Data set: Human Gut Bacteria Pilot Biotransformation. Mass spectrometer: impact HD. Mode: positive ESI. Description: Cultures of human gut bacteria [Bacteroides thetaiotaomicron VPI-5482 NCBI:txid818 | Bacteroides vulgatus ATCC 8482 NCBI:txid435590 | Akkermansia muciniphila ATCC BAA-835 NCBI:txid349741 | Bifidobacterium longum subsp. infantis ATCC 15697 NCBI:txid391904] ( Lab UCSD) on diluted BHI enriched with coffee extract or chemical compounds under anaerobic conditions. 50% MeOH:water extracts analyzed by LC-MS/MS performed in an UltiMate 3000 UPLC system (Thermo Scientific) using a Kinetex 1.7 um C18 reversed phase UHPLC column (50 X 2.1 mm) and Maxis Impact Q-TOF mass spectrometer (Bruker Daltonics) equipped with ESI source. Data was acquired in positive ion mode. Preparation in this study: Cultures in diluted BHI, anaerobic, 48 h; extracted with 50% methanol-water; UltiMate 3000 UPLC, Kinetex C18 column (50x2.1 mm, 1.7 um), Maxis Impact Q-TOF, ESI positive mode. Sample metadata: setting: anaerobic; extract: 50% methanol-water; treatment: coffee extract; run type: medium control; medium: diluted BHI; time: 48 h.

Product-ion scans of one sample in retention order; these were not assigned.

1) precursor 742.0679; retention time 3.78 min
200.112 (100), 666.358 (30), 666.024 (24), 666.689 (23), 228.110 (21), 86.047 (15), 183.083 (14), 155.083 (13), 70.011 (12), 183.118 (12), 229.130 (11), 344.170 (10), 201.114 (9), 667.027 (8), 244.106 (7), 633.669 (6), 211.120 (6), 633.003 (6)

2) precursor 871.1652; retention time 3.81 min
344.168 (100), 583.324 (39), 227.078 (36), 653.366 (24), 455.259 (14), 229.130 (13), 230.094 (13), 584.324 (12), 654.364 (11), 345.177 (11), 453.233 (11), 341.176 (9), 638.348 (9), 245.090 (9), 340.149 (9), 472.286 (8), 635.352 (8), 342.163 (8)

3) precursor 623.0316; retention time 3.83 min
623.032 (100), 540.003 (68), 558.014 (27), 477.985 (27), 475.987 (14), 393.960 (12), 455.980 (11), 415.964 (10), 413.967 (10), 541.005 (9), 331.940 (7), 353.943 (5), 351.947 (5), 291.921 (4), 289.924 (4), 457.977 (4)

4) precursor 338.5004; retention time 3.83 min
215.959 (100), 197.946 (85), 110.028 (78), 244.144 (60), 179.933 (39), 70.011 (24), 129.063 (20), 147.077 (19), 217.109 (15), 130.048 (13), 266.142 (12), 214.998 (12), 84.031 (11), 101.905 (11), 257.957 (10), 119.919 (9), 155.057 (9), 196.982 (9)

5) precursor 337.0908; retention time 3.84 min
215.959 (100), 197.947 (92), 110.028 (81), 101.905 (47), 179.933 (35), 244.143 (34), 129.063 (28), 70.011 (27), 84.031 (20), 119.918 (19), 120.039 (17), 337.093 (16), 147.079 (15), 130.046 (14), 137.933 (12), 292.967 (12), 266.140 (11), 139.085 (9)

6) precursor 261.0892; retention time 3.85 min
98.930 (100), 200.989 (91), 116.945 (65), 185.965 (53), 182.977 (42), 101.904 (35), 110.027 (24), 167.951 (22), 134.958 (20), 156.993 (19), 261.087 (17), 137.933 (16), 140.974 (15), 152.973 (15), 119.918 (14), 158.972 (10), 139.962 (9), 132.961 (9)

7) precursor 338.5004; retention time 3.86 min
215.959 (100), 197.946 (57), 110.028 (52), 244.144 (49), 179.934 (23), 129.063 (23), 70.012 (15), 217.107 (14), 147.077 (14), 101.904 (13), 84.031 (12), 120.039 (11), 130.048 (11), 266.140 (9), 240.111 (9), 199.943 (8), 277.142 (7), 245.144 (7)

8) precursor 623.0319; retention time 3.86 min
623.031 (100), 540.003 (77), 477.983 (30), 558.016 (27), 475.988 (15), 455.981 (12), 393.962 (11), 415.965 (10), 541.005 (8), 413.967 (7), 331.939 (7), 351.948 (6), 353.941 (4), 457.980 (4), 289.927 (4)

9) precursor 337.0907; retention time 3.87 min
197.946 (100), 215.959 (98), 110.028 (86), 101.904 (47), 179.933 (34), 244.143 (31), 119.918 (24), 70.012 (22), 129.063 (19), 147.076 (18), 84.031 (18), 130.047 (16), 111.030 (12), 337.091 (11), 98.929 (9), 137.935 (9), 266.143 (9), 155.947 (8)

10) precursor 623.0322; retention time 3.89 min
623.032 (100), 540.003 (74), 477.984 (29), 558.013 (28), 393.961 (16), 475.986 (14), 413.967 (11), 455.978 (11), 415.962 (9), 541.008 (8), 331.940 (7), 351.947 (7), 289.923 (4)

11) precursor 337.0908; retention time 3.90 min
215.958 (100), 197.946 (91), 110.028 (80), 101.905 (45), 179.933 (38), 147.076 (22), 119.919 (20), 244.143 (19), 70.011 (19), 137.933 (19), 337.094 (17), 129.063 (16), 84.031 (15), 292.966 (11), 194.972 (10), 130.048 (9), 249.112 (8), 155.055 (8)

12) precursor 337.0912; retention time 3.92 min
215.960 (100), 110.028 (95), 197.947 (89), 101.904 (45), 179.933 (37), 70.012 (31), 129.063 (29), 244.145 (25), 119.920 (22), 337.093 (22), 147.076 (20), 120.040 (18), 137.932 (16), 84.030 (16), 217.107 (14), 155.946 (12), 130.048 (11), 266.140 (10)

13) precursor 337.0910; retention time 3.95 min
215.959 (100), 197.946 (82), 110.028 (77), 101.905 (41), 179.932 (37), 120.040 (24), 119.918 (18), 244.145 (18), 337.092 (16), 129.062 (15), 137.933 (14), 147.077 (14), 70.011 (12), 155.058 (10), 155.948 (10), 130.048 (9), 266.142 (9), 217.955 (8)

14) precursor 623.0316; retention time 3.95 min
623.033 (100), 540.003 (89), 477.984 (31), 558.015 (27), 393.961 (14), 475.986 (14), 413.968 (12), 455.981 (12), 415.963 (10), 331.940 (9), 541.007 (9), 351.948 (6), 353.943 (5), 478.979 (4)

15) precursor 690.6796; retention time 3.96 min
428.207 (100), 331.151 (43), 323.158 (31), 120.039 (30), 429.208 (27), 269.089 (24), 380.160 (23), 673.346 (21), 226.095 (21), 397.155 (18), 485.739 (17), 212.112 (17), 485.237 (17), 296.141 (17), 674.349 (15), 234.085 (15), 682.354 (15), 411.178 (14)

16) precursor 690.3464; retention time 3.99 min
428.207 (100), 331.145 (66), 429.211 (35), 395.225 (24), 296.139 (22), 229.131 (22), 533.768 (22), 485.234 (21), 323.161 (19), 120.039 (19), 226.095 (19), 195.083 (18), 526.262 (18), 314.119 (17), 278.131 (16), 269.087 (16), 380.164 (16), 397.154 (16)

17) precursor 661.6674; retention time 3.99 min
341.168 (100), 244.106 (68), 342.173 (19), 147.040 (18), 120.039 (15), 380.164 (15), 136.937 (14), 229.129 (14), 70.012 (14), 269.087 (12), 533.765 (12), 395.217 (12), 154.951 (10), 367.226 (10), 534.270 (10), 485.232 (9), 397.160 (9), 195.084 (8)

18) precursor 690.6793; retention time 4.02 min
428.206 (100), 331.151 (43), 120.038 (28), 429.211 (27), 323.155 (20), 673.342 (17), 278.128 (17), 296.141 (15), 526.265 (15), 234.087 (14), 269.088 (14), 324.163 (14), 485.236 (14), 395.221 (13), 533.766 (13), 682.854 (12), 195.084 (12), 623.816 (12)

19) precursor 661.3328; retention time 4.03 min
341.169 (100), 244.108 (60), 147.039 (21), 120.039 (18), 342.174 (15), 154.950 (15), 278.132 (14), 485.234 (14), 395.221 (10), 104.009 (10), 245.096 (10), 633.311 (9), 533.765 (9), 230.091 (9), 380.171 (9), 623.809 (8), 136.936 (8), 269.088 (7)

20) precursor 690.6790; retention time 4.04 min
428.207 (100), 331.149 (39), 323.153 (30), 380.165 (25), 226.094 (22), 269.087 (20), 395.219 (19), 244.109 (18), 485.236 (18), 411.180 (16), 673.333 (15), 229.128 (14), 429.202 (13), 624.318 (13), 485.736 (13), 278.132 (13), 120.040 (12), 682.855 (12)

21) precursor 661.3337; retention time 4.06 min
341.168 (100), 244.106 (61), 245.104 (17), 342.171 (15), 229.130 (15), 120.041 (14), 104.008 (13), 397.157 (12), 136.936 (11), 485.730 (11), 533.764 (11), 70.012 (10), 526.266 (10), 380.156 (9), 269.086 (8), 431.282 (8), 395.223 (8), 72.026 (8)

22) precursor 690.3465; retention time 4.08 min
428.208 (100), 331.145 (40), 323.154 (38), 226.093 (27), 229.131 (24), 120.040 (23), 195.082 (21), 526.265 (19), 397.153 (17), 278.133 (16), 380.663 (16), 429.208 (15), 217.057 (15), 269.088 (15), 395.220 (15), 485.740 (14), 673.339 (14), 380.161 (13)

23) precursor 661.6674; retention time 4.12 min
341.169 (100), 244.108 (92), 624.316 (17), 342.167 (13), 296.141 (13), 269.087 (13), 623.819 (13), 485.234 (13), 363.157 (11), 120.042 (11), 380.165 (10), 395.215 (9), 104.008 (9), 533.768 (9), 534.270 (8), 298.157 (8), 381.152 (8), 155.051 (8)

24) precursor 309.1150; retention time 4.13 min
309.115 (100), 188.937 (26), 170.923 (25), 152.910 (22), 190.934 (7), 110.029 (7), 74.878 (7), 154.908 (6), 172.922 (5), 206.948 (4), 70.011 (4), 248.950 (4), 173.915 (3), 154.951 (2), 188.891 (2), 111.032 (2), 120.038 (2), 84.029 (2)

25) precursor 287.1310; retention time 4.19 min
113.017 (100), 110.029 (17), 114.020 (13), 116.028 (11), 112.044 (10), 68.979 (9), 223.129 (9), 70.012 (6), 211.116 (5), 152.910 (5), 251.126 (5), 155.068 (5), 114.049 (4), 129.061 (4), 194.972 (4), 178.100 (4), 134.939 (4), 170.922 (4)

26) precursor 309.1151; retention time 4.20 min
309.115 (100), 188.937 (30), 170.924 (23), 152.911 (18), 172.921 (10), 154.907 (10), 190.932 (9), 84.032 (6), 74.878 (5), 248.945 (4), 206.948 (4), 110.027 (4), 136.034 (3), 86.048 (3), 230.934 (3), 173.920 (3), 81.022 (2), 76.875 (2)

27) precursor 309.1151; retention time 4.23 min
309.115 (100), 170.923 (31), 188.937 (29), 152.909 (27), 154.906 (9), 154.950 (7), 172.920 (7), 206.950 (7), 190.934 (5), 110.026 (4), 95.040 (4), 137.054 (4), 74.881 (4), 152.954 (3), 190.128 (3), 207.025 (3), 136.938 (3), 248.944 (3)

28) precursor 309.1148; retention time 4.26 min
309.116 (100), 188.936 (58), 152.910 (48), 170.924 (43), 172.919 (17), 190.934 (13), 154.907 (10), 248.945 (10), 110.026 (8), 74.878 (7), 208.943 (6), 154.949 (6), 70.009 (5), 173.104 (5), 129.064 (4), 137.882 (4), 112.043 (4), 175.085 (3)

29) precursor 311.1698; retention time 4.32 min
209.091 (100), 153.019 (32), 147.009 (23), 191.078 (22), 188.937 (21), 170.923 (21), 152.910 (20), 111.000 (16), 210.095 (11), 154.907 (10), 172.922 (10), 190.933 (10), 237.089 (9), 74.879 (8), 181.091 (7), 119.009 (6), 131.010 (6), 135.006 (6)

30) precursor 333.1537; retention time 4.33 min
194.970 (100), 149.024 (96), 215.961 (67), 98.930 (64), 116.944 (61), 212.985 (58), 197.946 (56), 176.959 (44), 179.935 (32), 101.905 (31), 104.988 (30), 134.957 (28), 333.155 (28), 292.971 (10), 150.026 (10), 274.955 (8), 152.973 (7), 120.038 (7)

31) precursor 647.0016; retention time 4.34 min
337.090 (100), 429.209 (20), 331.149 (20), 323.152 (13), 120.038 (13), 428.206 (12), 266.106 (11), 617.337 (10), 234.087 (9), 526.264 (9), 567.298 (9), 296.144 (8), 567.795 (8), 333.152 (8), 217.055 (8), 420.211 (8), 338.092 (7), 573.311 (7)

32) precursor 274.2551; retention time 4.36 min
274.255 (100), 256.242 (20), 106.043 (11), 88.027 (9), 116.945 (9), 98.930 (6), 230.227 (5), 185.929 (4), 176.959 (4), 213.924 (4), 172.923 (4), 257.245 (3), 152.972 (3), 71.032 (3), 84.032 (3), 110.027 (3), 194.976 (3), 231.039 (3)

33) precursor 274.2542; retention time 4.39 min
274.256 (100), 256.244 (20), 84.031 (12), 88.024 (11), 98.929 (9), 106.043 (8), 152.971 (8), 150.937 (7), 116.943 (7), 168.927 (7), 227.042 (5), 85.050 (5), 170.925 (4)

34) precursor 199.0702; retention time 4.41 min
199.070 (100), 184.044 (98), 98.930 (57), 116.943 (29), 134.959 (16), 152.973 (15), 185.049 (13), 150.933 (12), 158.044 (9), 157.034 (8), 160.969 (8), 132.919 (7), 99.935 (7), 72.885 (7), 70.010 (5), 131.023 (5)

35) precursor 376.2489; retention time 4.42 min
376.249 (100), 292.185 (30), 302.170 (29), 209.102 (17), 293.172 (15), 275.157 (10), 218.102 (8), 208.118 (5), 303.172 (5), 358.237 (4), 294.172 (3), 210.105 (3), 126.014 (3), 125.030 (2), 274.171 (2), 219.087 (2), 276.161 (2), 191.088 (1)

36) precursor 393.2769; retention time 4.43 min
376.248 (100), 377.253 (23), 302.170 (14), 292.185 (11), 293.171 (8), 148.987 (5), 209.100 (5), 110.028 (3), 378.256 (3), 303.175 (3), 149.025 (2), 358.237 (2)

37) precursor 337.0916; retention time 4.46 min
197.946 (100), 215.959 (82), 179.934 (48), 101.904 (42), 110.027 (30), 337.090 (27), 147.009 (24), 244.142 (15), 194.969 (13), 120.040 (11), 177.029 (11), 137.935 (11), 70.010 (10), 119.921 (10), 199.942 (9), 313.176 (9), 129.063 (9), 217.108 (9)

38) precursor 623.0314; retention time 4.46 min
623.032 (100), 540.004 (79), 477.984 (27), 558.014 (26), 475.986 (15), 393.962 (15), 455.982 (13), 413.969 (10), 415.964 (8), 541.008 (8), 331.939 (6), 457.977 (5), 351.948 (4), 559.019 (4)

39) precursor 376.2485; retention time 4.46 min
376.249 (100), 292.184 (26), 302.169 (23), 209.103 (16), 293.177 (8), 218.099 (8), 275.156 (8), 358.239 (6), 70.012 (5), 292.973 (5), 84.029 (5), 208.118 (4), 110.027 (4), 126.018 (3), 294.177 (3), 252.953 (3), 149.024 (3), 104.986 (3)

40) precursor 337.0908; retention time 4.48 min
215.959 (100), 197.946 (85), 101.904 (52), 110.028 (42), 179.933 (39), 337.091 (29), 119.918 (28), 120.041 (19), 244.144 (19), 84.031 (15), 147.006 (13), 129.063 (12), 266.141 (12), 137.932 (11), 119.009 (10), 223.048 (10), 194.972 (9), 292.967 (9)

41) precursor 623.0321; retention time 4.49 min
623.032 (100), 540.003 (76), 477.984 (27), 558.014 (24), 475.986 (15), 455.983 (14), 393.963 (14), 413.968 (11), 415.966 (10), 541.006 (9), 331.942 (8), 351.949 (6), 289.924 (5), 457.980 (4)

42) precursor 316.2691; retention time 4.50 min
194.972 (100), 98.928 (88), 149.025 (79), 116.944 (68), 212.985 (58), 176.958 (45), 134.957 (32), 104.988 (25), 95.040 (18), 152.972 (17), 197.947 (12), 178.991 (12), 215.959 (11), 107.042 (11), 195.974 (10), 197.004 (10), 110.028 (10), 119.043 (9)

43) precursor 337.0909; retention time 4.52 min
215.958 (100), 197.947 (89), 110.027 (43), 179.933 (33), 101.904 (31), 337.089 (29), 84.031 (23), 244.142 (21), 147.009 (14), 137.934 (14), 70.011 (14), 119.919 (13), 147.078 (13), 194.973 (11), 120.037 (10), 177.025 (9), 180.951 (9), 217.108 (8)

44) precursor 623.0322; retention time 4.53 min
623.031 (100), 540.002 (76), 477.983 (27), 558.014 (27), 393.960 (15), 455.981 (15), 475.987 (14), 331.941 (8), 415.963 (8), 541.008 (7), 413.967 (6), 351.950 (5), 289.925 (5), 457.976 (4), 395.953 (4), 478.987 (3)

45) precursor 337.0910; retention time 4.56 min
215.959 (100), 197.946 (81), 110.027 (62), 179.934 (47), 101.904 (37), 337.088 (37), 98.930 (13), 199.944 (13), 233.973 (13), 137.933 (12), 119.921 (11), 84.032 (11), 129.064 (10), 194.969 (10), 217.958 (9), 70.012 (8), 292.965 (8), 120.041 (8)

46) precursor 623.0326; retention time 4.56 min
623.030 (100), 540.003 (71), 558.014 (28), 477.984 (27), 475.987 (18), 393.961 (15), 455.981 (14), 415.963 (9), 541.006 (9), 331.940 (6), 413.969 (6), 353.945 (5), 351.949 (5), 289.923 (5), 457.974 (4), 373.950 (4), 291.921 (4), 559.019 (4)

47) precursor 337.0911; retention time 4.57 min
215.960 (100), 197.947 (81), 110.028 (47), 101.905 (42), 179.934 (39), 337.089 (32), 129.062 (27), 194.970 (24), 119.919 (23), 244.143 (23), 137.931 (13), 255.083 (13), 217.956 (11), 70.009 (11), 198.948 (9), 176.960 (9), 84.032 (8), 131.050 (8)

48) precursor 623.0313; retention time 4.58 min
623.032 (100), 540.003 (75), 477.984 (35), 558.015 (25), 475.990 (17), 393.960 (14), 413.969 (11), 455.979 (10), 541.006 (9), 331.939 (8), 415.964 (7), 457.979 (6), 351.944 (5), 559.017 (4)

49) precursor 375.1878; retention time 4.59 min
375.188 (100), 358.185 (91), 343.160 (55), 359.188 (20), 344.162 (17), 211.052 (13), 360.185 (8), 345.168 (8), 319.122 (8), 292.968 (7), 252.945 (7), 195.056 (5), 302.114 (5), 154.978 (5), 212.057 (5), 158.911 (5), 303.116 (5), 80.896 (3)

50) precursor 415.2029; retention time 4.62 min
119.044 (100), 135.042 (17), 107.042 (11), 133.024 (11), 120.047 (10), 155.047 (7), 157.070 (7), 312.279 (7), 294.936 (6), 295.073 (6), 78.971 (6), 170.925 (6), 199.066 (6), 338.114 (6), 337.084 (6), 175.000 (6), 292.966 (5), 129.063 (5)

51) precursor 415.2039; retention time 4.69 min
119.044 (100), 107.042 (24), 135.043 (19), 292.968 (18), 120.044 (14), 97.018 (10), 104.988 (7), 337.087 (7), 129.060 (6), 156.037 (6), 170.926 (6), 110.029 (6), 297.059 (5)

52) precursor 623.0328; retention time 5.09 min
623.030 (100), 540.003 (73), 477.984 (30), 558.016 (29), 393.961 (18), 455.979 (16), 475.988 (12), 413.966 (12), 541.008 (10), 415.962 (7), 351.947 (5), 331.939 (4), 353.942 (4), 329.945 (4)

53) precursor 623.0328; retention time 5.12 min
623.031 (100), 540.003 (78), 477.985 (28), 558.012 (22), 475.990 (15), 393.962 (14), 455.981 (14), 415.966 (12), 413.968 (10), 541.001 (8), 331.940 (5), 291.918 (5), 559.014 (5), 351.946 (5), 395.959 (4), 353.945 (4), 289.924 (4), 373.951 (4)

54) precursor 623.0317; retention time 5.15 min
623.032 (100), 540.004 (83), 477.984 (34), 558.014 (25), 475.988 (18), 393.959 (17), 455.979 (16), 541.006 (12), 413.971 (8), 331.937 (8), 415.961 (7), 351.946 (7), 457.977 (6), 291.923 (5), 289.921 (5), 478.981 (4), 559.021 (4), 353.941 (4)

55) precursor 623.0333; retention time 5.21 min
623.032 (100), 540.003 (74), 477.986 (27), 558.017 (21), 393.961 (13), 475.986 (12), 455.982 (12), 413.969 (8), 331.941 (7), 541.005 (7), 415.966 (7), 559.023 (5), 289.928 (4), 290.911 (4), 351.945 (4), 457.972 (3), 269.916 (3), 411.971 (3)

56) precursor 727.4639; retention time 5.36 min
727.463 (100), 337.092 (5), 228.962 (4), 339.094 (3), 107.925 (3), 292.942 (3)

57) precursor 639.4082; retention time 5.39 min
639.409 (100), 228.961 (13), 186.965 (4), 277.143 (4), 337.089 (3), 338.093 (3), 162.019 (3), 451.271 (2), 122.998 (2)

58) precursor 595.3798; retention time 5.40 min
595.381 (100), 337.089 (4), 128.915 (3), 304.957 (3), 165.057 (3), 287.039 (2)

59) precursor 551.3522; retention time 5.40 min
551.354 (100), 363.162 (18), 307.092 (15), 419.226 (7), 308.100 (3), 476.298 (3), 251.033 (3), 364.172 (2), 229.129 (2), 475.294 (2), 134.962 (2)

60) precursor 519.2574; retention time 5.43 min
519.258 (100), 517.368 (29), 104.949 (4), 106.924 (3), 186.967 (2)

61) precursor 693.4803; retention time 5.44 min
693.479 (100), 228.960 (20), 627.278 (10), 337.103 (7), 519.257 (6), 691.381 (6), 323.161 (6), 268.981 (5)

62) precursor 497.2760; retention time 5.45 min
497.277 (100), 441.212 (22), 442.215 (8), 128.915 (5), 364.165 (4), 253.038 (4)

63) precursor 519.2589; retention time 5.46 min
519.257 (100), 517.368 (63), 104.947 (3), 363.164 (2), 107.923 (2), 186.966 (1)

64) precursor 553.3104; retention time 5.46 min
363.161 (100), 307.093 (46), 364.164 (27), 419.226 (22), 551.355 (22), 251.025 (21), 475.294 (10), 308.097 (9), 420.230 (8), 550.626 (4), 252.028 (2), 89.012 (2), 326.193 (2)

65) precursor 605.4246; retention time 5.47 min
605.422 (100), 520.260 (22), 519.254 (18), 521.267 (4)

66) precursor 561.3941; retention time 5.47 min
561.396 (100), 519.256 (12), 228.958 (4), 520.261 (3), 107.922 (2)

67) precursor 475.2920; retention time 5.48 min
473.340 (100), 307.093 (44), 251.025 (32), 363.161 (28), 364.162 (10), 308.098 (6), 147.081 (3), 252.028 (2), 419.231 (2)

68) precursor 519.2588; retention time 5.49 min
519.257 (100), 517.367 (29), 186.966 (1), 307.135 (1), 193.095 (1), 104.949 (1)

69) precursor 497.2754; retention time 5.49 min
497.275 (100), 441.210 (28), 442.207 (9), 495.267 (5), 104.948 (4), 387.090 (3)

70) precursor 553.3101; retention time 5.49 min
363.159 (100), 307.094 (43), 364.163 (23), 419.227 (23), 551.352 (17), 251.024 (16), 308.095 (10), 420.230 (8), 475.295 (7)

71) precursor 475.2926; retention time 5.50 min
473.339 (100), 363.161 (84), 251.025 (73), 307.093 (68), 364.161 (28), 308.095 (13), 325.107 (5), 252.030 (5), 104.947 (4), 228.963 (4), 419.228 (4)

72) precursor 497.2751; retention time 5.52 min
497.274 (100), 441.209 (26), 442.211 (10), 364.168 (4)

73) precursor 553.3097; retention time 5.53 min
363.161 (100), 307.092 (44), 419.228 (28), 364.162 (24), 251.025 (13), 308.097 (12), 420.228 (8), 551.356 (4), 475.292 (4), 476.291 (4), 252.029 (3), 365.168 (2)

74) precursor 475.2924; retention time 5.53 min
363.160 (100), 307.093 (100), 251.027 (98), 473.340 (56), 308.098 (23), 364.160 (20), 419.225 (11), 252.026 (10), 228.963 (4), 420.224 (4), 104.948 (4), 381.164 (3)
